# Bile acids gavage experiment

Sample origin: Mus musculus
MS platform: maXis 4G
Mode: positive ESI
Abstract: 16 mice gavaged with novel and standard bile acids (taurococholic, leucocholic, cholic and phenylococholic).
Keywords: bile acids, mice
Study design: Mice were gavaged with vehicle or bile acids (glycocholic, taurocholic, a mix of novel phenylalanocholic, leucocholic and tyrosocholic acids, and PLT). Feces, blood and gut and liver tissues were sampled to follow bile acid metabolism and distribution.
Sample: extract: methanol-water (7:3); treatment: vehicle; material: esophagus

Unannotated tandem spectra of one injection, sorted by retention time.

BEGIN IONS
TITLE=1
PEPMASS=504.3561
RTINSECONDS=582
159.018 52
235.050 330
236.054 85
263.040 52
291.112 435
292.116 124
347.178 999
348.183 221
403.241 156
459.301 61
END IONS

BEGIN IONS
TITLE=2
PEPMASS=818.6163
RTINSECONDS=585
105.071 75
177.111 65
184.071 999
185.075 96
195.106 66
205.140 120
206.147 59
481.283 780
482.284 398
737.485 60
END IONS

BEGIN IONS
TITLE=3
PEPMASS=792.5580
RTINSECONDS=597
146.980 187
159.139 96
164.008 492
184.071 999
185.084 97
649.515 332
650.531 155
651.520 96
653.550 117
790.534 104
END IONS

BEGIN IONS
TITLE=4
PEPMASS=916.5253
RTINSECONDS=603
199.094 87
226.953 116
721.467 157
722.481 129
780.548 999
780.629 90
781.556 305
782.569 175
783.547 123
848.566 113
END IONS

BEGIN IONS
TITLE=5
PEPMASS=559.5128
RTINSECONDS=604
134.999 182
137.056 109
149.019 95
158.962 118
177.016 87
181.081 104
197.074 67
209.086 73
501.348 66
559.509 999
END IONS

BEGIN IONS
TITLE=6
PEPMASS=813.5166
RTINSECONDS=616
132.992 72
164.005 66
184.072 999
185.072 134
190.920 59
191.128 84
270.973 141
359.158 62
373.206 58
411.190 61
END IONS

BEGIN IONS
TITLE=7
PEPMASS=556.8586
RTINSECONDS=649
172.038 408
177.084 338
197.074 642
216.920 633
218.922 356
226.951 999
298.343 417
490.285 408
554.330 338
555.327 347
END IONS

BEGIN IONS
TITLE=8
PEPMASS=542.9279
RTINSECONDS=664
123.042 118
135.003 999
158.965 110
181.083 127
200.951 437
226.949 135
256.262 196
270.976 311
311.294 92
540.537 235
END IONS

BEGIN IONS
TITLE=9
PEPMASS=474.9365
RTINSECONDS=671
113.059 74
135.005 999
136.006 56
200.955 142
270.977 227
281.081 58
347.171 84
410.159 54
473.353 83
473.396 60
END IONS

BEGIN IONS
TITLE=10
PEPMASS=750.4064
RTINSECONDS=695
135.005 104
175.032 101
251.126 77
295.147 82
309.172 71
394.279 83
709.377 999
710.383 505
711.391 401
712.373 100
END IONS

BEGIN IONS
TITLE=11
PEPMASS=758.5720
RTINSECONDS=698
146.983 136
163.045 72
184.073 999
185.075 146
207.098 63
221.115 71
226.952 86
270.980 67
344.987 68
381.185 62
END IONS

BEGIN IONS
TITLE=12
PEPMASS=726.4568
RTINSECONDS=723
685.433 999
686.440 397
687.443 110
END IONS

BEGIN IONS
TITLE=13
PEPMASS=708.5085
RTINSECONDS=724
439.202 83
495.262 585
496.267 202
551.327 999
552.329 371
553.331 81
607.388 971
608.392 383
663.452 739
664.450 284
END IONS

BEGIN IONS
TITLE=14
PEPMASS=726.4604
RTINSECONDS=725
685.433 999
686.437 458
687.438 120
END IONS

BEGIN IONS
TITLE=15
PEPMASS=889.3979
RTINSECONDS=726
90.979 104
158.964 212
226.948 999
229.142 60
230.249 69
239.172 60
311.150 88
341.035 57
369.186 62
685.440 175
END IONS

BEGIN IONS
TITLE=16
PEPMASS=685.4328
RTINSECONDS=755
135.003 50
163.093 44
195.099 43
235.129 72
317.206 168
321.158 36
369.211 44
393.183 37
616.486 59
685.431 999
END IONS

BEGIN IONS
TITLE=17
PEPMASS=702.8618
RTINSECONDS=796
90.978 45
158.963 157
184.074 25
226.950 999
294.937 39
362.924 166
430.912 51
431.913 26
END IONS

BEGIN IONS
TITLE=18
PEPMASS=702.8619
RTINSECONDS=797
90.979 27
158.963 104
200.954 43
226.950 999
227.950 25
294.938 37
362.925 180
430.908 104
431.919 21
END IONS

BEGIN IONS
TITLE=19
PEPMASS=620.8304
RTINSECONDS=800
158.968 593
200.949 456
226.944 247
236.911 197
238.898 216
280.897 999
282.889 523
351.960 343
415.967 161
476.979 163
END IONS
